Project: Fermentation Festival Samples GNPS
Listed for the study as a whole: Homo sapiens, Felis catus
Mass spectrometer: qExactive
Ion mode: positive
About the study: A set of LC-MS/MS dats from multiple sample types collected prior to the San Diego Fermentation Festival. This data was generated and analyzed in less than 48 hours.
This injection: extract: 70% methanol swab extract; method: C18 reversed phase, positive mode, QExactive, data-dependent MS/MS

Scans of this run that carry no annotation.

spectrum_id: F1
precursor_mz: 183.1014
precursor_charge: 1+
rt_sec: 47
mz: [183.1013,165.0908,159.9693,155.1065,155.0703,147.0802,141.9770,141.9586,141.0909,137.0960,131.9739,127.0755,125.0597,123.0805,123.0442,119.0856,113.9638,113.0597,109.1014,109.0650,105.0702,101.0600]
rel: [69.8,92.2,6.0,28.5,4.8,25.2,4.8,11.8,11.4,62.5,4.4,14.1,100.0,56.3,12.6,17.6,40.5,3.6,13.5,4.6,5.3,5.8]

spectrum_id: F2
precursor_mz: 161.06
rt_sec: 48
mz: [139.0514,137.9867,126.0437,117.0699,114.9711]
rel: [17.8,100.0,6.4,2.5,22.4]

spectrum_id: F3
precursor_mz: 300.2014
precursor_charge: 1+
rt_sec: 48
mz: [283.1746,239.1485,223.9884,195.1227,177.1119,151.0962,133.0858]
rel: [21.6,6.4,2.4,5.8,20.2,2.0,100.0]

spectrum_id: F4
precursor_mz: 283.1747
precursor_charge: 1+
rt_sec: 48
mz: [265.1406,225.1098,195.1232,177.1120,133.0858]
rel: [54.0,3.5,2.1,10.8,100.0]

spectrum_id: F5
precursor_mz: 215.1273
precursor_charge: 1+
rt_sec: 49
mz: [215.1254,197.1164,179.1212,179.1064,161.0956,155.1071,155.0701,151.1115,151.0754,137.0960,133.1014,127.1116,127.0761,123.0807,119.0856,118.9629,116.9662,111.0807,109.1015,109.0651,107.0855,101.0601]
rel: [100.0,30.3,5.0,37.6,5.6,31.5,8.5,22.2,8.5,8.5,16.9,41.2,5.8,4.8,7.1,9.5,4.8,5.6,5.9,16.4,6.5,6.0]

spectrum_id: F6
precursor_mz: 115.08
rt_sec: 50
mz: [115.1230,115.0947,115.0755,115.0395,114.9712]
rel: [3.7,27.4,100.0,3.6,27.9]

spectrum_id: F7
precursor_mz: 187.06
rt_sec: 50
mz: [187.0600,169.0860,169.0493,155.0337,151.0752,141.0905,141.0545,127.0390,123.0806,112.0157,109.0287]
rel: [5.1,2.0,4.1,100.0,3.3,2.1,16.7,41.3,9.5,2.8,4.3]

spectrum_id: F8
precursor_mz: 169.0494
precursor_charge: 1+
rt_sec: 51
mz: [169.0493,154.0259,151.0751,141.0544,126.0311,125.0596,123.0806,111.0442,111.0077,109.0649,109.0286,107.0857]
rel: [77.1,5.8,2.3,100.0,17.1,3.5,3.1,6.9,5.0,5.6,30.4,3.1]

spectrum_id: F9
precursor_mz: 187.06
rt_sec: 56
mz: [187.0602,169.0492,155.0337,151.0752,141.0909,141.0545,127.0390,123.0805,112.0156,109.0286]
rel: [5.7,3.7,100.0,2.2,2.1,18.0,41.4,8.8,2.8,5.6]

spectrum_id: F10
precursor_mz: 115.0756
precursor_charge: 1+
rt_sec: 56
mz: [115.1230,115.0948,115.0755,115.0547,114.9713]
rel: [3.1,25.1,100.0,2.3,28.8]

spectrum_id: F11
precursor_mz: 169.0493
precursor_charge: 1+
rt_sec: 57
mz: [169.0493,154.0258,151.0387,141.0545,126.0312,125.0597,123.0804,111.0442,111.0079,109.0652,109.0286,107.0859]
rel: [81.2,7.2,2.1,100.0,16.7,7.4,2.3,6.2,5.1,2.1,29.9,2.8]

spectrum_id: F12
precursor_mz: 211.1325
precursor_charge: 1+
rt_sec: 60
mz: [200.9183,193.1223,193.0859,182.9079,175.1114,169.1222,165.1273,165.0910,153.0909,151.1117,151.0750,149.0594,135.0804,133.1011,125.0601,123.0806,119.0853,111.0809,109.1012,109.0650,107.0859,105.0337]
rel: [65.0,37.0,29.6,16.6,26.8,100.0,12.6,16.8,48.8,38.6,15.1,24.7,73.1,36.5,15.7,25.4,16.2,13.3,14.7,83.7,18.2,19.0]

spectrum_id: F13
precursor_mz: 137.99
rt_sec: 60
mz: [137.9868,114.9710]
rel: [68.1,100.0]

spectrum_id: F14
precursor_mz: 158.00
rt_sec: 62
mz: [158.0027,125.0026,111.9685,106.9922,102.0916]
rel: [4.4,100.0,7.8,84.0,3.7]

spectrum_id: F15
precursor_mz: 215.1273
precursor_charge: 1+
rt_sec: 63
mz: [215.1252,197.1169,187.0263,179.1063,155.1062,151.1116,143.1054,137.0961,137.0595,133.1010,129.0546,127.1119,127.0758,123.0808,119.0857,118.9634,111.0806,109.1016,109.0649,107.0859,105.0705]
rel: [100.0,22.8,3.3,17.6,32.4,18.0,3.5,13.3,4.1,3.7,3.3,30.7,4.1,4.0,4.1,5.0,4.3,5.4,3.9,6.5,3.0]

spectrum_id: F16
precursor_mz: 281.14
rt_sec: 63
mz: [263.1260,263.0912,263.0389,258.0225,254.1992,235.0964,234.0879,223.0939,221.0805,220.0730,214.0334,204.0777,195.1003,192.9965,191.0695,191.0181,181.0847,165.0887,151.0732,139.9816,116.9663,105.0337]
rel: [53.9,38.7,26.5,8.2,8.4,13.1,8.6,60.4,50.2,8.6,100.0,7.8,11.0,14.5,17.0,56.3,8.6,10.6,6.9,10.1,67.1,11.2]

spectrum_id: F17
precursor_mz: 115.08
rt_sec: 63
mz: [115.1233,115.0948,115.0756,114.9712]
rel: [8.0,71.6,100.0,53.1]

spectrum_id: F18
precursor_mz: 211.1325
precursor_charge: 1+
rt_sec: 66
mz: [211.1289,200.9183,193.1220,193.0857,190.9340,175.1117,169.1221,165.1270,165.0906,153.0908,151.1118,151.0751,149.0595,135.0804,133.1011,125.0596,123.0805,111.0807,109.1013,109.0650,107.0853,105.0337]
rel: [34.5,60.1,24.2,19.6,13.1,20.0,100.0,12.5,12.5,43.5,36.1,10.5,23.4,66.7,33.9,17.7,14.1,11.9,14.8,78.6,17.0,14.0]

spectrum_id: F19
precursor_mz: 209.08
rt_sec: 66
mz: [209.0785,203.9381,194.0576,191.1434,191.1065,191.0700,178.0624,177.0546,163.1116,151.1120,151.0754,151.0389,149.0960,149.0597,145.1011,133.1011,131.0853,123.0805,121.1012,121.0647,109.1014,107.0858]
rel: [100.0,7.0,24.6,5.7,10.0,5.5,10.9,8.3,5.8,9.3,7.7,6.0,9.1,13.3,5.5,8.5,5.5,15.2,6.0,6.8,5.8,7.0]

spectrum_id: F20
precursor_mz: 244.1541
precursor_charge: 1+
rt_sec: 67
mz: [220.9921,220.9585,216.0986,209.1155,202.9820,194.9437,181.1219,150.0997,139.9823,121.8463,116.9666,114.0709,105.0339]
rel: [100.0,6.2,3.1,3.3,3.9,6.9,3.2,3.8,13.5,3.1,7.9,3.2,70.2]

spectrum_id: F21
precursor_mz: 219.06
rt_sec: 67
mz: [219.0626,213.9533,203.1423,202.0863,195.9433,194.9437,191.0585,190.9532,189.0915,189.0423,184.1048,177.9328,176.9325,172.9421,170.0608,160.9914,160.0756,159.0920,154.9418,132.0805,131.0851,122.8761]
rel: [11.6,12.5,5.7,59.0,100.0,20.0,13.3,10.3,3.3,2.4,4.8,11.4,2.8,5.8,3.6,2.6,66.3,10.0,3.2,4.9,3.2,2.8]

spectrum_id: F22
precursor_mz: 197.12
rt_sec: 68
mz: [182.0571,179.1048,179.0701,151.0747,151.0388,149.0596,137.0960,137.0596,133.1014,125.0598,119.0855,110.0366,109.1014]
rel: [2.4,3.9,45.3,6.0,100.0,2.3,3.6,2.6,2.0,28.9,2.1,2.5,2.5]

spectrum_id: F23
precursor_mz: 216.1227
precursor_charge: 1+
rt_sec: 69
mz: [199.0963,198.1487,192.9482,181.0857,163.0753,153.0909,139.0752,135.0800,111.0806]
rel: [16.4,6.0,17.6,100.0,10.8,4.6,7.5,6.3,2.7]

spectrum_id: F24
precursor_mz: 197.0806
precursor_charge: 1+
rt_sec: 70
mz: [197.0804,179.1048,179.0701,151.1111,151.0745,151.0389,149.0594,137.0959,137.0600,125.0598,110.0365]
rel: [15.0,3.6,43.6,2.1,4.9,100.0,2.7,3.0,2.3,28.9,2.1]

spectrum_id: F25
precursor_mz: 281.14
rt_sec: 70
mz: [263.1252,263.0926,263.0377,251.1248,241.0367,235.0951,223.0934,221.0808,219.0658,214.0340,209.0807,204.0777,192.9976,191.0703,191.0183,181.0862,181.0490,168.9971,139.9824,123.0416,116.9663,105.0338]
rel: [44.5,66.1,11.4,25.6,15.5,35.4,54.1,46.6,8.8,100.0,26.7,25.4,12.3,11.6,45.1,10.6,11.9,8.9,22.9,12.3,55.2,10.9]

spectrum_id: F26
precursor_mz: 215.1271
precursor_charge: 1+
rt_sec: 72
mz: [215.1252,204.9405,200.0850,197.1168,179.1061,161.0960,155.1063,151.1115,137.0959,133.1012,129.0540,127.9914,127.1117,127.0754,123.0802,119.0852,118.9624,113.9634,109.1014,109.0650]
rel: [100.0,2.9,2.7,12.0,16.9,3.9,22.4,14.6,11.0,10.0,2.6,2.3,32.9,2.4,4.3,5.7,3.3,2.7,10.5,4.7]

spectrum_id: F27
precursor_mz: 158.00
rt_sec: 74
mz: [158.0029,125.0026,111.9687,106.9922]
rel: [5.2,100.0,7.4,81.7]

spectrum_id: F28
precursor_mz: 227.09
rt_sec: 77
mz: [227.0901,209.1534,209.1162,209.0810,195.0653,181.0859,181.0493,178.0622,167.1063,167.0702,166.0622,155.0702,151.1116,151.0752,149.0958,140.0470,139.0755,125.0595,123.0804,121.1013,109.0649,107.0859]
rel: [25.8,16.0,12.8,70.1,20.5,28.4,58.2,58.3,16.2,100.0,15.5,45.5,16.3,13.5,16.7,26.8,15.4,13.4,30.8,11.5,14.0,14.9]

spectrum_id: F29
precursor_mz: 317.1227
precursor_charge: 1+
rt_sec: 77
mz: [281.1001,263.0914,251.0917,250.0833,236.0688,235.0965,223.0964,221.0806,219.1014,209.0807,208.0732,207.1011,197.0808,195.0643,194.0573,185.0805,184.0727,182.0575,181.0859,178.0623,170.0575,167.0705]
rel: [4.7,39.5,17.9,3.8,4.5,23.5,9.4,13.7,4.0,55.1,5.0,3.9,71.5,5.2,100.0,19.1,5.9,16.6,9.1,14.9,10.1,22.4]

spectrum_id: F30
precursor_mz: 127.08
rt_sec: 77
mz: [116.9662,109.1014,109.0650,109.0287]
rel: [43.0,92.3,100.0,20.0]

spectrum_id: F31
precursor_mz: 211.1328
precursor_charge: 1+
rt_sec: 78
mz: [200.9184,193.1220,193.0845,190.9346,182.9086,179.0686,175.1119,169.1222,165.1274,153.0909,151.1117,149.0600,135.0805,133.1012,125.0597,123.0806,111.0808,109.1013,109.0650,107.0860,105.0702,105.0339]
rel: [57.1,21.9,7.3,10.8,8.3,5.8,26.7,100.0,8.1,52.7,36.0,12.6,93.8,38.6,12.2,11.4,14.4,14.1,78.4,17.9,8.2,7.9]

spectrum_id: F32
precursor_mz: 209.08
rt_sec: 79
mz: [209.0791,203.9386,194.0574,191.1064,191.0699,181.0860,179.0336,178.0623,177.0548,166.0626,163.1116,151.1118,151.0750,149.0963,149.0598,135.0807,133.1012,125.0601,123.0807,121.1014,109.0650,107.0857]
rel: [100.0,12.1,93.2,11.1,13.0,18.2,15.2,52.2,17.3,14.6,13.0,26.9,14.8,20.2,26.5,11.6,18.0,12.5,31.4,11.8,13.2,15.3]

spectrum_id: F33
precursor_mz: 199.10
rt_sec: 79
mz: [193.9472,181.0858,181.0500,167.0340,166.0625,155.0702,142.9819,140.0467,125.0233,123.0441,121.0649,111.1170]
rel: [2.7,21.4,5.7,2.5,2.6,23.2,2.9,100.0,3.6,14.9,3.6,4.9]

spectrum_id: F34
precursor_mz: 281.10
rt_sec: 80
mz: [281.1010,263.1220,263.0921,248.0674,235.0967,234.0881,232.0729,223.0948,221.0808,220.0723,219.0649,214.0341,209.0803,207.1021,206.0570,204.0771,203.0699,192.0775,191.0696,191.0183,181.0856,116.9665]
rel: [37.9,13.0,100.0,18.6,35.2,23.1,13.9,19.3,92.8,19.6,17.1,56.2,20.8,13.0,24.1,30.0,14.8,8.6,20.3,34.0,18.4,34.3]

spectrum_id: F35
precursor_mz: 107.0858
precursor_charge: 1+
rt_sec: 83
mz: [107.0859,105.0702,105.0451]
rel: [100.0,55.6,5.2]

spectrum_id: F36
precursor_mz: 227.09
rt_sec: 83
mz: [227.0905,209.1535,209.1161,209.0807,195.0650,183.0650,181.0859,181.0494,178.0623,167.0702,166.0620,163.0390,155.0701,152.0472,151.1121,151.0752,140.0467,139.0752,137.0597,125.0598,123.0803,109.0651]
rel: [14.7,6.3,7.0,56.5,20.7,6.0,21.2,28.1,64.6,100.0,17.4,5.8,26.5,8.0,8.9,6.1,13.6,18.6,7.4,6.1,12.7,7.4]

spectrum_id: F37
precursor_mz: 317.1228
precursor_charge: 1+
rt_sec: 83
mz: [281.1017,263.0908,251.0914,235.0963,227.0911,223.0959,221.0802,220.0731,219.1009,209.0805,204.0774,197.0806,195.0647,194.0571,192.0775,185.0807,182.0575,181.0856,178.0623,170.0574,167.0702,153.0545]
rel: [8.3,41.9,16.9,21.2,8.8,7.9,13.0,7.5,10.4,60.8,6.1,76.0,6.7,100.0,10.8,20.1,25.2,10.4,19.6,9.7,29.2,6.9]

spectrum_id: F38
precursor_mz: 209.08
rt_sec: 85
mz: [209.0792,203.9375,194.0572,191.1057,181.0855,179.0343,178.0624,177.0546,166.0625,163.1115,151.1114,151.0751,149.0957,149.0596,133.1009,125.0961,123.0806,121.1011,121.0648,109.1012,109.0647,107.0858]
rel: [63.9,8.2,100.0,7.2,16.4,15.8,53.6,6.3,18.7,7.7,13.5,10.7,9.9,21.1,9.0,6.3,21.5,6.4,6.7,5.9,10.0,6.8]

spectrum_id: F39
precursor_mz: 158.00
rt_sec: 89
mz: [158.0030,125.0026,111.9686,106.9922,102.0917]
rel: [4.6,100.0,8.1,80.8,3.6]

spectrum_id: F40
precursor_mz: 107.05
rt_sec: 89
mz: [107.0494,105.0702,105.0451]
rel: [100.0,27.5,2.4]

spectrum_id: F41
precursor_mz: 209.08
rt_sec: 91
mz: [209.0786,203.9381,191.1427,191.1057,191.0700,177.0543,151.1115,151.0750,149.0960,149.0596,135.1169,133.1012,131.0856,131.0492,125.0965,123.0807,123.0442,121.1012,121.0652,109.1014,109.0652,107.0858]
rel: [100.0,10.1,9.4,10.9,10.2,9.8,18.6,13.7,16.6,52.3,7.9,17.0,9.0,22.0,8.0,27.2,8.4,9.9,9.4,7.9,19.0,12.0]

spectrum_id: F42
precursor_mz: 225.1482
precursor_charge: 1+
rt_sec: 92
mz: [207.1375,207.1018,196.9043,189.1272,167.1069,167.0702,165.1273,165.0908,161.1323,149.0960,147.1163,139.0754,137.0961,125.0960,125.0599,123.1170,123.0809,121.1012,119.0858,109.1014,109.0652,107.0859]
rel: [51.9,19.6,22.1,21.4,15.9,12.5,16.2,14.8,13.1,36.0,14.7,15.2,15.4,13.7,14.7,100.0,31.8,27.5,19.1,16.6,14.4,13.8]

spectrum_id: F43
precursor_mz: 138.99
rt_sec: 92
mz: [121.1013,121.0647,121.0285,115.9702,114.9709,111.0808]
rel: [6.2,3.1,12.7,100.0,3.0,4.1]

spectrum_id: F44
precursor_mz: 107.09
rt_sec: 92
mz: [105.0703,105.0450]
rel: [100.0,15.6]

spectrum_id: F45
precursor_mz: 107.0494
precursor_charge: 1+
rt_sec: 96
mz: [107.0494,105.0703,105.0451]
rel: [100.0,11.9,1.5]

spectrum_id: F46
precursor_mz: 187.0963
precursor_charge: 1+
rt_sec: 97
mz: [187.0961,169.0857,163.9400,151.0752,141.0909,127.0758,123.0805,109.1014,105.0702,101.0237]
rel: [8.2,9.7,2.1,23.0,16.0,3.6,100.0,2.7,11.9,2.6]

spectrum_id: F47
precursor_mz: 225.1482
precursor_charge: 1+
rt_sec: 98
mz: [225.1450,217.0744,207.1379,199.0641,196.9040,189.1272,167.1062,165.1273,161.1323,151.0743,149.0961,147.1166,147.0802,125.0599,123.1169,123.0802,121.1014,119.0858,109.1015,107.0859,105.0702,105.0336]
rel: [11.4,7.4,49.1,7.8,10.4,14.8,9.0,7.5,9.7,8.5,37.7,10.4,7.7,9.4,100.0,21.3,21.2,10.6,15.1,12.7,10.1,9.0]

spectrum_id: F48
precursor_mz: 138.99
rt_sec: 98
mz: [121.1009,121.0286,116.9722,115.9702,114.9713,111.0805]
rel: [4.3,14.1,2.2,100.0,2.3,4.4]

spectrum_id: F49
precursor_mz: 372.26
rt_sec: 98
mz: [353.9038,327.2001,300.0608,286.0093,285.0100,273.8270,269.9788,215.2305,177.1120,133.0859]
rel: [5.4,7.1,6.0,72.9,31.2,4.9,7.6,4.4,25.6,100.0]

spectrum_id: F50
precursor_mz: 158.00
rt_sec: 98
mz: [158.0025,125.0026,111.9684,106.9922,102.0915]
rel: [4.4,100.0,8.8,84.1,3.8]

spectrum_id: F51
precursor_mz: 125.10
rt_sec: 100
mz: [125.0962,109.0657,107.0858,107.0493,105.0702]
rel: [100.0,1.7,56.5,2.8,7.4]

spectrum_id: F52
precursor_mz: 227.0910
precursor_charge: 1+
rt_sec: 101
mz: [227.0905,209.1530,209.0806,191.1429,181.0493,173.1324,167.0699,155.0701,151.1113,151.0751,149.1324,149.0962,140.0466,133.1012,125.0961,123.0804,123.0440,121.1015,116.9662,109.1016,109.0650,107.0859]
rel: [10.6,5.0,30.7,4.4,100.0,3.4,4.8,79.4,7.9,3.6,4.9,4.3,40.2,4.1,3.8,10.3,10.8,4.2,3.8,4.6,4.1,4.2]

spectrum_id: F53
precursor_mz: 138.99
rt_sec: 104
mz: [121.1013,121.0647,121.0285,115.9702,114.9710,111.0806]
rel: [5.1,3.1,12.1,100.0,3.4,4.8]

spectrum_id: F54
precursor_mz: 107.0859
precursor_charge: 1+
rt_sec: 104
mz: [107.0858,105.0702,105.0452]
rel: [100.0,51.5,2.6]

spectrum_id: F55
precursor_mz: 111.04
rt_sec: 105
mz: [111.0807,111.0442]
rel: [100.0,32.2]

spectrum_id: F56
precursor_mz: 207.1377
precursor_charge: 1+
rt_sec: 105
mz: [207.1377,196.9037,189.1271,165.1271,165.0909,161.1326,161.0961,155.9771,149.0960,147.1169,147.0802,137.0961,135.1168,135.0802,133.1011,131.0857,123.0805,121.1012,119.0856,109.0651,107.0858,105.0700]
rel: [71.3,7.3,17.3,16.1,2.9,12.4,7.7,6.9,100.0,12.4,6.5,7.7,5.9,3.0,5.8,5.9,29.2,9.2,10.4,6.8,18.7,10.3]

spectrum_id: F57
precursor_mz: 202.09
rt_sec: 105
mz: [197.0118,196.9411,170.0598,167.1065,160.0755,149.0956,144.0443,143.1065,143.0730,142.0652]
rel: [3.6,5.7,8.9,2.6,100.0,2.1,3.9,88.3,2.7,2.1]

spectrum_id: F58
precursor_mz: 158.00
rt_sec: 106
mz: [158.0025,125.0025,111.9688,106.9922,102.0915]
rel: [4.8,100.0,6.3,78.8,3.1]

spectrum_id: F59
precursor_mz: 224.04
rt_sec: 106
mz: [224.0392,218.9279,201.0234,200.9718,200.9180,183.0125,177.9559,156.9819,155.9744,139.9820,116.9662]
rel: [85.2,3.6,100.0,6.1,4.9,14.3,5.6,4.3,8.5,12.2,14.8]

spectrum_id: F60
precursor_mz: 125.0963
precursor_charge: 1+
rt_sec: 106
mz: [125.0962,109.0652,107.0858,107.0498,105.0703]
rel: [100.0,3.8,89.9,1.9,9.7]
